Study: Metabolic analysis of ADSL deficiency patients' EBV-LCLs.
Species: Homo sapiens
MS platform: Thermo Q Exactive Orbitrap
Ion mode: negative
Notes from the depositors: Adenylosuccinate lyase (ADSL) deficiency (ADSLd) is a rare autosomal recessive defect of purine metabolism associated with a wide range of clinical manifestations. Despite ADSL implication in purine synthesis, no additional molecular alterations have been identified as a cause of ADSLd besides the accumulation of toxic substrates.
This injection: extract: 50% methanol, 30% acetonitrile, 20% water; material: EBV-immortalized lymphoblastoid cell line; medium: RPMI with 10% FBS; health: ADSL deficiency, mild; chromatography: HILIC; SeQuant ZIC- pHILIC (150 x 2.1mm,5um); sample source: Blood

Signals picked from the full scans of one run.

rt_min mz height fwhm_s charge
15.82 125.900 1.4e5 22 -
15.82 235.079 9.5e4 11 -
15.82 193.072 9.1e4 198 -
15.84 174.102 6.8e4 13 -
15.91 115.040 4.1e5 16 -
15.91 238.892 1.1e5 14 -
15.93 214.833 4.8e4 103 -
15.95 83.036 8.9e4 276 -
15.99 91.040 3.2e5 104 -
15.99 94.984 4.7e4 75 -
16.01 115.040 4.3e5 11 -
16.03 125.900 1.4e5 46 -
16.05 95.980 3.3e5 27 -
16.05 212.835 4.4e4 94 -
16.14 156.943 5.3e5 160 -
16.16 94.993 5.7e5 23 -
16.16 129.056 4.2e5 161 -
16.16 101.024 3.2e5 10 -
16.16 78.919 3.0e5 13 -
16.16 91.040 2.6e5 15 -
16.22 158.925 6.5e4 11 -
16.22 116.935 5.2e4 249 -
16.24 318.858 2.4e5 14 -
16.31 87.020 5.4e4 159 -
16.35 94.977 4.5e4 27 -
16.37 80.917 3.2e5 60 -
16.39 197.082 4.9e4 101 -
16.41 125.900 1.3e5 41 -
16.41 156.067 1.1e5 328 -
16.41 114.902 4.8e4 86 -
16.41 176.817 4.5e4 13 -
16.46 219.143 4.4e4 28 -
16.48 129.092 5.4e5 14 -
16.48 94.964 8.1e4 201 -
16.52 122.994 6.8e4 9 -
16.54 115.040 4.2e5 39 -
16.54 123.947 1.8e5 8 -
16.58 76.970 2.2e5 117 -
16.62 123.902 3.7e5 44 -
16.65 94.993 6.1e5 19 -
16.65 95.980 3.2e5 75 -
16.67 101.024 3.4e5 44 -
16.75 129.092 5.0e5 14 -
16.75 172.970 8.4e4 152 -
16.77 94.993 6.0e5 5 -
16.79 78.919 2.7e5 15 -
16.82 87.009 3.1e5 168 -
16.82 78.959 1.7e5 97 -
16.84 94.984 4.4e4 74 -
16.86 74.994 1.7e5 255 -
16.88 156.943 5.8e5 60 -
16.88 125.900 1.4e5 15 -
16.94 129.092 5.1e5 14 -
16.96 146.966 4.1e5 118 -
17.03 255.901 7.7e4 10 -
17.05 78.919 2.7e5 22 -
17.05 235.905 5.7e4 17 -
17.07 164.939 4.6e4 58 -
17.11 125.900 1.2e5 17 -
17.13 85.030 3.0e5 13 -
17.13 288.887 8.2e4 107 -
17.20 115.040 4.4e5 42 -
17.22 117.019 2.4e5 34 -
17.24 99.009 6.7e4 23 -
17.24 176.817 5.0e4 15 -
17.26 78.919 2.8e5 41 -
17.28 123.902 3.3e5 10 -
17.28 134.961 2.6e5 252 -
17.30 102.056 5.7e5 39 -
17.30 80.012 3.7e5 24 -
17.32 118.009 6.5e4 129 -
17.37 125.900 1.3e5 15 -
17.37 115.004 7.1e4 29 -
17.43 80.012 4.2e5 6 -
17.45 143.916 3.5e5 48 -
17.49 125.900 1.1e5 11 -
17.54 99.926 1.8e5 16 -
17.54 123.946 8.8e4 17 -
17.54 258.909 5.0e4 18 -
17.54 144.916 4.6e4 38 -
17.56 80.012 4.2e5 11 -
17.56 219.167 9.5e4 52 -
17.56 341.869 7.0e4 39 -
17.58 178.815 1.6e5 8 -
17.58 176.817 1.1e5 10 -
17.58 222.765 1.0e5 14 -
17.58 224.763 8.7e4 11 -
17.58 361.866 6.1e4 48 -
17.58 220.767 5.7e4 11 -
17.58 219.208 5.5e4 10 -
17.58 180.813 5.2e4 11 -
17.64 308.883 6.3e4 80 -
17.66 125.900 1.1e5 15 -
17.66 320.875 6.0e4 33 -
17.68 123.902 3.4e5 24 -
17.68 114.938 6.0e4 149 -
17.70 80.012 5.9e5 5 -
17.70 117.019 2.3e5 95 -
17.77 122.968 4.5e5 22 -
17.77 414.848 4.6e4 28 -
17.83 447.834 5.0e4 9 -
17.83 376.866 4.9e4 11 -
17.87 142.051 2.0e5 313 -
17.87 111.009 5.2e4 21 -
17.90 101.024 3.4e5 66 -
17.90 125.900 1.3e5 14 -
17.90 450.842 1.2e5 29 -
17.90 503.825 5.9e4 14 -
17.90 115.004 5.4e4 8 -
17.92 96.988 5.2e5 6 -
17.92 158.851 5.0e4 30 -
17.94 130.964 7.7e4 16 -
17.94 137.001 6.5e4 13 -
17.94 160.849 5.8e4 38 -
17.94 576.802 4.8e4 15 -
17.94 609.789 4.7e4 11 -
17.96 134.986 1.3e5 30 -
17.96 101.981 9.7e4 69 -
17.96 99.020 5.3e4 56 -
17.96 356.886 4.9e4 20 -
17.98 219.165 9.3e4 124 -
17.98 791.742 8.8e4 6 -
18.00 125.900 1.4e5 8 -
18.00 397.860 1.3e5 27 -
18.00 200.933 9.7e4 18 -
18.00 100.974 8.5e4 14 -
18.00 206.047 8.5e4 11 -
18.00 122.994 8.1e4 18 -
18.00 180.067 6.2e4 9 -
18.00 118.996 5.5e4 23 -
18.02 200.957 1.9e5 27 -
18.02 122.962 8.2e4 7 -
18.02 92.026 7.1e4 51 -
18.04 105.936 5.7e5 21 -
18.04 100.995 1.8e5 10 -
18.04 140.966 1.6e5 39 -
18.04 162.980 1.2e5 9 -
18.04 184.942 7.5e4 15 -
18.06 162.953 3.3e5 11 -
18.06 264.909 2.2e5 19 -
18.06 665.780 2.0e5 11 -
18.06 166.964 1.2e5 14 -
18.06 115.001 1.2e5 13 -
18.06 654.789 1.1e5 10 -
18.06 124.972 1.1e5 9 -
18.06 332.901 8.8e4 15 -
18.06 621.814 8.0e4 5 -
18.06 180.971 7.5e4 14 -
18.08 824.727 6.3e5 14 1
18.08 262.908 5.8e5 23 -
18.08 185.971 5.2e5 18 -
18.08 102.990 4.6e5 23 -
18.08 167.961 3.9e5 16 -
18.08 362.892 3.4e5 13 -
18.08 559.815 3.2e5 9 -
18.08 253.927 2.8e5 11 -
18.08 293.920 2.7e5 13 -
18.08 348.388 2.2e5 10 2
18.08 147.963 2.2e5 15 -
18.08 162.938 1.8e5 13 -
18.08 128.981 1.8e5 11 -
18.08 313.918 1.6e5 15 -
18.08 685.776 1.5e5 11 -
18.08 184.976 1.5e5 13 -
18.08 364.874 1.5e5 11 -
18.08 652.790 1.4e5 10 -
18.08 500.817 1.4e5 6 -
18.08 632.794 1.3e5 14 -
18.08 81.015 1.2e5 19 -
18.08 191.950 1.1e5 7 -
18.08 228.896 1.1e5 11 -
18.08 399.885 1.0e5 10 -
18.08 149.061 9.4e4 15 -
18.08 802.742 9.2e4 15 -
18.08 85.986 8.8e4 24 -
18.08 295.405 8.5e4 10 -
18.08 601.805 8.3e4 10 -
18.08 556.806 8.2e4 6 -
18.08 101.013 8.2e4 14 -
18.08 100.998 6.2e4 10 -
18.08 771.744 5.0e4 13 -
18.08 141.982 4.8e4 19 -
18.10 250.940 5.3e5 15 -
18.10 150.962 5.1e5 16 -
18.10 718.762 3.2e5 14 -
18.10 394.851 3.2e5 15 -
18.10 100.976 2.7e5 19 -
18.10 100.996 2.1e5 16 -
18.10 311.892 2.1e5 15 -
18.10 230.947 1.8e5 10 -
18.10 568.833 1.5e5 10 -
18.10 184.959 1.5e5 16 -
18.10 266.929 1.5e5 23 -
18.10 368.384 1.4e5 11 -
18.10 431.868 1.3e5 11 -
18.10 306.898 1.1e5 19 -
18.10 71.983 9.1e4 11 -
18.10 325.905 8.8e4 9 -
18.10 334.918 5.4e4 9 -
18.10 81.991 4.4e4 8 -
18.13 440.885 5.6e5 13 -
18.13 328.880 4.4e5 20 -
18.13 204.971 3.8e5 15 -
18.13 182.989 3.3e5 20 -
18.13 277.925 3.3e5 13 -
18.13 314.900 3.0e5 9 -
18.13 291.896 2.8e5 16 -
18.13 180.958 2.2e5 24 -
18.13 590.816 2.0e5 11 -
18.13 402.884 2.0e5 13 -
18.13 343.897 1.9e5 11 -
18.13 165.973 1.9e5 15 1
18.13 359.892 1.8e5 10 -
18.13 453.851 1.6e5 5 -
18.13 370.873 1.4e5 15 -
18.13 314.919 1.3e5 9 -
18.13 579.810 1.0e5 9 -
18.13 232.925 9.7e4 11 -
18.13 306.922 9.6e4 16 -
18.13 82.973 4.9e4 18 -
18.13 340.910 4.8e4 11 -
18.15 296.919 5.2e5 14 -
18.15 187.955 4.6e5 15 -
18.15 186.972 3.8e5 16 -
18.15 158.944 3.6e5 25 -
18.15 270.943 3.2e5 14 -
18.15 389.878 2.3e5 10 -
18.15 344.878 2.2e5 18 -
18.15 227.948 2.0e5 13 -
18.15 310.935 2.0e5 11 -
18.15 168.962 2.0e5 18 -
18.15 434.844 1.8e5 20 -
18.15 468.856 1.6e5 10 -
18.15 164.978 1.6e5 14 -
18.15 124.983 1.6e5 9 -
18.15 376.907 1.6e5 13 -
18.15 416.900 1.2e5 8 -
18.15 82.974 1.1e5 13 -
18.15 738.758 1.0e5 18 -
18.15 330.881 1.0e5 11 -
18.15 436.845 9.6e4 18 -
18.15 199.955 9.4e4 15 -
18.15 142.982 8.7e4 13 -
18.15 237.932 8.5e4 14 -
18.15 138.999 8.5e4 11 -
18.15 211.953 8.5e4 10 -
18.17 375.869 3.5e5 10 -
18.17 145.984 3.0e5 16 -
18.17 224.916 2.9e5 20 -
18.17 462.869 2.4e5 14 -
18.17 99.006 1.5e5 18 -
18.17 134.973 1.1e5 20 -
18.17 180.926 1.1e5 15 -
18.19 196.936 2.5e5 28 -
18.19 162.954 2.3e5 10 -
18.19 228.922 1.9e5 15 -
18.19 166.965 1.2e5 9 -
18.19 288.888 8.7e4 16 -
18.19 144.981 7.9e4 11 -
18.19 274.926 7.8e4 9 -
18.21 522.807 4.5e5 10 -
18.21 355.873 4.4e5 13 -
18.21 408.856 2.9e5 13 -
18.21 184.977 1.5e5 9 -
18.21 734.737 1.0e5 8 -
18.21 606.787 8.5e4 10 -
18.21 228.965 8.0e4 15 -
18.21 196.867 7.0e4 11 -
18.23 456.835 5.5e5 10 -
18.23 500.826 3.1e5 10 -
18.23 628.772 2.8e5 11 -
18.23 328.889 2.2e5 11 -
18.23 562.800 2.2e5 11 -
18.23 246.930 1.6e5 23 -
18.23 840.700 1.5e5 9 -
18.23 456.860 1.4e5 13 -
18.23 272.901 1.1e5 14 -
18.23 372.894 8.0e4 19 -
18.23 302.891 7.3e4 8 -
18.23 200.933 6.8e4 5 -
18.25 372.878 2.5e5 13 -
18.25 284.899 2.0e5 10 -
18.25 312.894 1.1e5 8 -
18.25 378.865 6.5e4 10 -
18.27 222.924 4.1e5 14 -
18.27 266.914 2.8e5 14 -
18.27 180.932 2.6e5 14 -
18.27 472.809 1.7e5 9 -
18.27 394.861 1.7e5 10 -
18.27 538.781 1.6e5 8 -
18.27 383.857 1.5e5 5 -
18.27 344.853 1.3e5 11 -
18.27 363.860 1.3e5 5 -
18.27 424.829 1.1e5 4 -
18.27 644.745 1.1e5 6 -
18.27 180.952 1.1e5 20 -
18.27 578.773 7.4e4 6 -
18.27 115.003 5.4e4 12 -
18.30 366.845 5.8e5 11 -
18.30 432.816 5.5e5 10 -
18.30 206.929 1.5e5 13 -
18.30 516.799 1.5e5 9 -
18.30 278.882 1.2e5 13 -
18.30 290.894 8.0e4 9 -
18.30 472.834 6.9e4 6 -
18.30 221.150 5.0e4 10 -
18.32 140.940 2.3e5 19 -
18.32 410.836 1.2e5 5 -
18.32 368.843 1.1e5 8 -
18.32 554.755 1.1e5 6 -
18.32 532.773 1.0e5 9 -
18.32 240.890 8.3e4 9 -
18.32 660.720 7.3e4 5 -
18.32 434.815 7.3e4 6 -
18.32 220.945 5.4e4 5 -
18.32 310.994 5.2e4 13 -
18.32 304.861 5.0e4 10 -
18.34 238.889 3.8e5 23 -
18.34 448.790 2.7e5 10 -
18.34 388.853 1.9e5 10 -
18.34 328.850 1.8e5 10 -
18.34 184.947 1.2e5 20 -
18.34 450.789 8.6e4 6 -
18.34 488.783 7.1e4 6 -
18.34 288.875 6.5e4 8 -
18.34 282.903 6.3e4 8 -
18.34 241.217 6.2e4 8 -
18.34 322.872 4.7e4 9 -
18.34 112.962 4.5e4 14 -
18.36 382.819 3.1e5 13 -
18.36 244.932 2.7e5 17 -
18.36 202.940 2.5e5 18 -
18.36 166.936 1.2e5 19 -
18.36 426.809 1.2e5 10 -
18.36 174.918 1.1e5 19 -
18.36 570.729 9.5e4 6 -
18.36 161.958 9.4e4 18 -
18.36 344.863 8.4e4 9 -
18.36 488.809 6.5e4 9 -
18.36 216.931 6.5e4 19 -
18.36 158.950 6.2e4 9 -
18.38 194.908 5.6e5 15 -
18.38 115.040 4.8e5 65 -
18.38 116.955 1.3e5 6 -
18.38 384.817 8.4e4 10 -
18.38 306.868 7.4e4 14 -
18.38 366.870 7.4e4 13 -
18.38 198.963 6.6e4 15 -
18.38 196.932 6.4e4 17 -
18.38 548.747 6.3e4 9 -
18.38 586.703 6.2e4 12 -
18.38 116.965 5.1e4 9 -
18.38 526.764 4.6e4 9 -
18.40 144.954 1.8e5 14 -
18.40 123.981 1.8e5 17 -
18.40 119.002 1.6e5 14 -
18.40 218.914 1.6e5 11 -
18.40 442.783 1.1e5 13 -
18.40 182.910 7.6e4 13 -
18.40 564.720 7.5e4 13 -
18.40 466.763 7.5e4 11 -
18.40 406.825 6.2e4 11 -
18.40 256.863 6.1e4 12 -
18.40 284.886 6.0e4 11 -
18.40 414.767 5.6e4 10 -
18.40 210.882 5.3e4 10 -
18.40 360.837 5.1e4 13 -
18.42 298.862 4.0e5 11 -
18.42 254.863 2.8e5 14 -
18.42 404.826 2.5e5 15 -
18.42 464.764 2.0e5 15 -
18.42 398.792 2.0e5 11 -
18.42 238.898 1.8e5 13 -
18.42 344.824 1.6e5 10 -
18.42 177.931 1.4e5 10 -
18.42 398.819 1.0e5 10 -
18.42 196.906 1.0e5 13 -
18.42 360.798 9.2e4 11 -
18.42 300.860 7.8e4 10 -
18.42 504.783 7.7e4 11 -
18.42 174.915 5.3e4 13 -
18.42 338.845 4.9e4 9 -
18.42 304.849 4.6e4 6 -
18.42 194.949 4.5e4 10 -
18.42 152.936 4.4e4 10 -
18.44 141.974 5.8e5 15 -
18.44 260.906 5.2e5 13 -
18.44 105.936 4.8e5 117 -
18.44 200.904 4.0e5 13 -
18.44 282.888 3.8e5 15 -
18.44 336.818 3.7e5 10 -
18.44 97.984 3.6e5 17 -
18.44 358.800 3.2e5 13 -
18.44 420.801 2.5e5 10 -
18.44 278.852 2.2e5 13 -
18.44 292.828 1.9e5 9 -
18.44 322.842 1.6e5 11 -
18.44 156.913 1.6e5 11 -
18.44 480.738 1.3e5 12 -
18.44 262.904 1.2e5 10 -
